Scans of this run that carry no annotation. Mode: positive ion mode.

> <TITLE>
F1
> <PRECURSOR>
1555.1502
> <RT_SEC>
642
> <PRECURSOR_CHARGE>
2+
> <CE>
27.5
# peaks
399.591 [2]
467.251 [2]
508.403 [3]
576.780 [2]
577.520 [20]
578.522 [8]
599.504 [76]
600.506 [27]
601.508 [3]
603.536 [8]
625.521 [28]
626.523 [9]
674.210 [2]
699.809 [2]
723.496 [58]
724.499 [27]
725.504 [3]
749.512 [19]
750.518 [8]
774.609 [4]
782.425 [3]
782.570 [100]
783.573 [46]
784.580 [5]
808.584 [30]
809.594 [15]
1542.145 [3]
1705.237 [2]

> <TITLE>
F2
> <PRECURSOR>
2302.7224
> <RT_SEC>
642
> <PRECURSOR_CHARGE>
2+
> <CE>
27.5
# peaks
314.869 [2]
326.207 [1]
416.769 [1]
467.254 [1]
508.502 [2]
530.407 [1]
536.945 [1]
547.313 [1]
577.519 [13]
578.518 [2]
599.503 [51]
600.506 [8]
723.496 [48]
724.501 [9]
726.166 [2]
774.608 [4]
782.569 [100]
783.574 [24]
846.800 [1]
1542.149 [12]
1543.168 [7]

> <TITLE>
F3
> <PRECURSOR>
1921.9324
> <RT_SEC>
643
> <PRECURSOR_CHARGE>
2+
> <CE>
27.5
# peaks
467.257 [2]
526.327 [1]
577.520 [16]
578.522 [5]
599.503 [59]
600.506 [14]
601.509 [2]
625.517 [2]
723.496 [55]
724.501 [15]
725.507 [2]
774.602 [3]
775.604 [1]
782.570 [100]
783.573 [32]
784.587 [3]
1542.143 [8]
1543.153 [5]
2493.166 [1]

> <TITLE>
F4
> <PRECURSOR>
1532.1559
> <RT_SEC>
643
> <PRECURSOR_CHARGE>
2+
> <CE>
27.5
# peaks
237.489 [4]
374.181 [5]
478.334 [16]
504.346 [23]
505.354 [7]
577.521 [22]
578.526 [11]
599.503 [73]
600.508 [26]
723.494 [67]
724.498 [25]
760.585 [41]
761.591 [21]
774.610 [7]
782.568 [100]
783.572 [42]
784.584 [8]
882.009 [6]
1151.858 [9]
1532.153 [17]
2080.991 [7]

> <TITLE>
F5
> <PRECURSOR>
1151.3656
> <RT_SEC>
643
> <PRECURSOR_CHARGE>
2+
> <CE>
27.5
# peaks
182.235 [6]
184.074 [100]
188.047 [7]
218.452 [6]
508.418 [11]
508.492 [9]
577.524 [11]
599.504 [27]
600.510 [12]
619.711 [9]
723.499 [21]
782.563 [20]
986.679 [10]
1414.466 [10]
2198.970 [13]

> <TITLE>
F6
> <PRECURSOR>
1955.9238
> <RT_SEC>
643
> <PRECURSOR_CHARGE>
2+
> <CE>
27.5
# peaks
310.607 [2]
376.059 [1]
441.245 [2]
504.341 [2]
577.519 [12]
578.525 [4]
599.503 [50]
600.506 [15]
695.126 [2]
723.496 [48]
724.502 [14]
749.501 [2]
774.605 [4]
782.569 [100]
783.573 [32]
784.581 [3]
1070.452 [2]
1274.166 [2]
1542.142 [8]
1543.149 [7]
1544.160 [2]
3578.613 [2]

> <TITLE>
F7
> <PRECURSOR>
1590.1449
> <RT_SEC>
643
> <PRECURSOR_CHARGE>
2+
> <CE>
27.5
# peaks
295.570 [3]
310.223 [4]
413.898 [4]
577.518 [19]
578.521 [6]
599.502 [55]
600.506 [22]
612.318 [4]
625.519 [23]
626.524 [11]
687.071 [4]
723.496 [59]
724.507 [19]
725.497 [5]
749.508 [18]
750.527 [11]
782.570 [100]
783.572 [52]
784.575 [7]
808.588 [26]
809.594 [12]
1358.268 [5]
1379.306 [5]
1628.258 [5]
1679.341 [5]
2962.123 [8]

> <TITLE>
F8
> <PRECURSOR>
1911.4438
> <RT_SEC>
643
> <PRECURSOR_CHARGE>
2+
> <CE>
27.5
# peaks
280.838 [6]
314.373 [5]
415.100 [5]
427.882 [6]
577.521 [11]
599.504 [50]
600.509 [12]
723.500 [40]
724.503 [12]
760.589 [25]
774.609 [8]
782.571 [100]
783.575 [31]
784.570 [8]
945.277 [7]
1072.339 [6]
1258.628 [7]

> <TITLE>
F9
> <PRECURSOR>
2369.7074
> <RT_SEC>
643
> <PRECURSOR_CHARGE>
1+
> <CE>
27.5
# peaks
165.852 [6]
173.186 [9]
198.089 [7]
214.888 [7]
296.750 [8]
577.522 [24]
599.503 [79]
600.508 [25]
640.289 [10]
701.952 [11]
723.497 [49]
782.571 [100]
783.578 [21]
850.732 [12]
2038.715 [12]

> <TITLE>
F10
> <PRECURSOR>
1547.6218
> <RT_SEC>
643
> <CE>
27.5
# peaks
125.000 [3]
184.074 [100]
185.077 [7]
198.090 [2]
760.587 [1]
761.592 [1]
786.606 [1]
787.607 [2]

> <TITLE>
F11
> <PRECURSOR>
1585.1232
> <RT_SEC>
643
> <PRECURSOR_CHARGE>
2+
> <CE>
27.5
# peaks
436.382 [7]
549.095 [8]
577.522 [17]
578.524 [9]
599.500 [73]
600.505 [24]
610.435 [9]
723.493 [51]
724.499 [22]
749.520 [12]
782.568 [100]
783.572 [39]
808.580 [11]
920.051 [10]
1966.287 [10]
2534.182 [12]

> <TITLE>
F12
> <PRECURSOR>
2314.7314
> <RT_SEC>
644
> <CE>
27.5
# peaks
169.280 [17]
184.073 [46]
242.804 [20]
286.268 [20]
323.178 [22]
421.685 [21]
577.517 [28]
599.503 [100]
625.519 [22]
723.500 [50]
782.568 [84]

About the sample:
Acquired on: Thermo Q Exactive Orbitrap
Study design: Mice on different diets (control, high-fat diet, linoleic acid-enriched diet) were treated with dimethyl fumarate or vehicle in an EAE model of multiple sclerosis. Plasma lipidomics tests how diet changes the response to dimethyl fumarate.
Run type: pooled QC
This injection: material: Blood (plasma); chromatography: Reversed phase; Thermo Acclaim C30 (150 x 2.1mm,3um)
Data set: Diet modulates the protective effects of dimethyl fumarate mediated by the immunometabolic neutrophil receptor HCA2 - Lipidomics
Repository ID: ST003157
